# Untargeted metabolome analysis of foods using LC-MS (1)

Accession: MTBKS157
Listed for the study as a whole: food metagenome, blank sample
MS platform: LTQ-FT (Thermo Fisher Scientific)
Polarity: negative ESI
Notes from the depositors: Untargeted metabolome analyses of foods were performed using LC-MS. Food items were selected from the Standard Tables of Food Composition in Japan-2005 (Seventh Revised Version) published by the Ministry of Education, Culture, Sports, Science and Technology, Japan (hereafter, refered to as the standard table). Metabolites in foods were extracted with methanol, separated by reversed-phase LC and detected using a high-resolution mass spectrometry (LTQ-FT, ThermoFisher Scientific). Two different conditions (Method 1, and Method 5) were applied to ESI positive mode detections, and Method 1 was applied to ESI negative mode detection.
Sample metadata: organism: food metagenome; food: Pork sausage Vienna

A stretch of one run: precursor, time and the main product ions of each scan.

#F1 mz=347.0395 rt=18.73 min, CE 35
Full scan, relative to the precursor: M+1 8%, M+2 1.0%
strong (>30%): 210.9495
medium (5-30%): 150.8675
weak (<5%): 193.0107

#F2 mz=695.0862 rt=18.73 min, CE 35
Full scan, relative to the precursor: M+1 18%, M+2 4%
strong (>30%): 347.0635 427.1161
weak (<5%): 329.0712

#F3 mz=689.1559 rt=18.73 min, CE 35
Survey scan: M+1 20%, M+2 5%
strong (>30%): 347.0782

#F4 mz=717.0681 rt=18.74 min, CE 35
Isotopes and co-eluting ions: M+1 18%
strong (>30%): 449.0035
medium (5-30%): 347.1122
weak (<5%): 313.0153 431.1619

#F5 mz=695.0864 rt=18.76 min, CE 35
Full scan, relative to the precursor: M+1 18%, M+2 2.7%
strong (>30%): 347.0468 427.0475
weak (<5%): 329.1754

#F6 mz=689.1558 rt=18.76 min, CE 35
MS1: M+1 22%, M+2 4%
strong (>30%): 347.0492

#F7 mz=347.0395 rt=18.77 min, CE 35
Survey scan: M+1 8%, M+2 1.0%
strong (>30%): 210.9983
medium (5-30%): 212.0140
weak (<5%): 150.9331 192.9243

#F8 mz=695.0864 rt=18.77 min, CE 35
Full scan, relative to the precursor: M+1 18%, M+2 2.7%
strong (>30%): 347.1140 427.0596
medium (5-30%): 348.1170
weak (<5%): 329.0737 428.0971

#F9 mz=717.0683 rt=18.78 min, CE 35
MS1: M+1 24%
strong (>30%): 449.0292
medium (5-30%): 347.0810
weak (<5%): 313.0578 431.0547

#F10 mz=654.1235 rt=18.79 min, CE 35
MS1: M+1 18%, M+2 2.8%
strong (>30%): 347.0629
weak (<5%): 306.2063

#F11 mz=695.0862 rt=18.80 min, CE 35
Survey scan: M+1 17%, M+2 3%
strong (>30%): 347.1046 427.0820
medium (5-30%): 348.1961
weak (<5%): 329.1948 428.0964

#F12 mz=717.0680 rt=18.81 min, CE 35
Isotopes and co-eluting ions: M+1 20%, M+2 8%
strong (>30%): 449.0313
medium (5-30%): 313.0211 347.1161
weak (<5%): 431.1499

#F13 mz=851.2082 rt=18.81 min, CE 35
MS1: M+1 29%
strong (>30%): 347.1348
weak (<5%): 346.1121 545.2737

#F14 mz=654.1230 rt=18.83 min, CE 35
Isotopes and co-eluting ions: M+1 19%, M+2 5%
strong (>30%): 347.1945
weak (<5%): 306.1769 346.2353

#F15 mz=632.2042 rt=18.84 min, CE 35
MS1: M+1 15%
strong (>30%): 503.1844
medium (5-30%): 221.1615 281.0070 341.0903 383.2114 425.2163 443.0977
weak (<5%): 262.9612 290.2155 442.4592 452.2221 613.2695 614.2137

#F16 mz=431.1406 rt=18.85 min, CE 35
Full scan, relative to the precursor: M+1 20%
strong (>30%): 341.2883 412.2340
medium (5-30%): 160.9574 179.0546 302.0119 387.2704 395.2588 401.0783 413.2557
weak (<5%): 173.0306 187.1699 263.0385 280.1049 295.2453 328.0839 369.1568 382.9767 386.4596 396.3941

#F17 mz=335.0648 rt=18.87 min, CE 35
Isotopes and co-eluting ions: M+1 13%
strong (>30%): 153.9386 208.1303 210.9649 317.1431
medium (5-30%): 96.9239 112.8818 119.1423 150.9118 154.9472 190.1824 192.9604 209.2580 222.1812 246.2617 259.2424 267.0699 275.1133 288.1114 289.1141 290.2682 291.2520 303.9911 316.2192
weak (<5%): 125.0307 159.1091 164.0654 173.1514 174.8349 198.9034 243.1206

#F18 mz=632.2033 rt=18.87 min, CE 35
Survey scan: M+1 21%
strong (>30%): 503.1867
medium (5-30%): 221.1077 280.8769 341.0511 383.1913 425.1265 443.0888 613.3585
weak (<5%): 614.3630

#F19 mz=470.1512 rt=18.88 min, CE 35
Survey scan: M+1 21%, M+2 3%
strong (>30%): 161.0450 341.1315
medium (5-30%): 178.9555 221.0754 263.0443 280.8591 451.2881 452.2710
weak (<5%): 143.0534 200.0262 262.2807 267.0396 305.9874 307.0146 318.1234 322.7808 377.4010 379.1526 380.2997 410.2693 413.9017 414.8269 426.2728 434.2265 440.1578 447.6622

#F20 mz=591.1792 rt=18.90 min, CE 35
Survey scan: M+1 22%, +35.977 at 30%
strong (>30%): 347.0907 455.1714
medium (5-30%): 221.0356 293.2395 359.1206 411.1254
weak (<5%): 179.0946 248.1065 249.2005 346.0657 362.1870 544.2243 545.2188

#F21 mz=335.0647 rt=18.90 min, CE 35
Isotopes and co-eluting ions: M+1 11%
strong (>30%): 208.1028 211.0137
medium (5-30%): 96.8598 119.0897 150.9273 155.0266 184.1529 233.0793 262.9648 291.1850 317.0876
weak (<5%): 146.0402 164.0491 178.9905 199.1352 225.2171 236.8934 241.0402 267.3145 276.8828 299.1036 305.0616 306.9518 316.2191 318.2718 319.1393

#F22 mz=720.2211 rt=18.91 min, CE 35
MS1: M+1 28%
strong (>30%): 591.2915
weak (<5%): 335.1134 701.6409

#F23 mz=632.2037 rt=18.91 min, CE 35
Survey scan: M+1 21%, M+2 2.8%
strong (>30%): 503.1854
medium (5-30%): 221.0887 280.8722 341.1074 383.1318 425.1537 442.9971 451.1818
weak (<5%): 262.8953 595.9766 614.2933

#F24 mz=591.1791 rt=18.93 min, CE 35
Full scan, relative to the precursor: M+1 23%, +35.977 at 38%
strong (>30%): 455.2026
medium (5-30%): 178.9808 221.0513 347.1185 411.2127
weak (<5%): 247.9920 263.0747 359.2036 429.0141 572.0859

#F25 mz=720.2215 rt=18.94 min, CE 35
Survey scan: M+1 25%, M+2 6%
strong (>30%): 591.2094
weak (<5%): 629.2628

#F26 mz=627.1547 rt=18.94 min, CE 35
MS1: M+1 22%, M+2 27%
strong (>30%): 591.2676
medium (5-30%): 346.1920
weak (<5%): 280.0871 360.1052 408.0380

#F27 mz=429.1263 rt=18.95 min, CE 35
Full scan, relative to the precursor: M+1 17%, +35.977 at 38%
strong (>30%): 135.0146

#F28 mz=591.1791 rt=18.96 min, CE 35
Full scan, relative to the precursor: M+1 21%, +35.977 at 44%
strong (>30%): 455.2439
medium (5-30%): 221.0559 347.0843 411.1412
weak (<5%): 178.9904 280.9878 305.0416 429.3758 437.4155

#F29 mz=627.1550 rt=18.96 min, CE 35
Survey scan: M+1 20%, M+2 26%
strong (>30%): 591.2021
weak (<5%): 346.1436

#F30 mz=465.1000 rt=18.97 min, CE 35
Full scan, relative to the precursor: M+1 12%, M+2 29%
strong (>30%): 429.1803
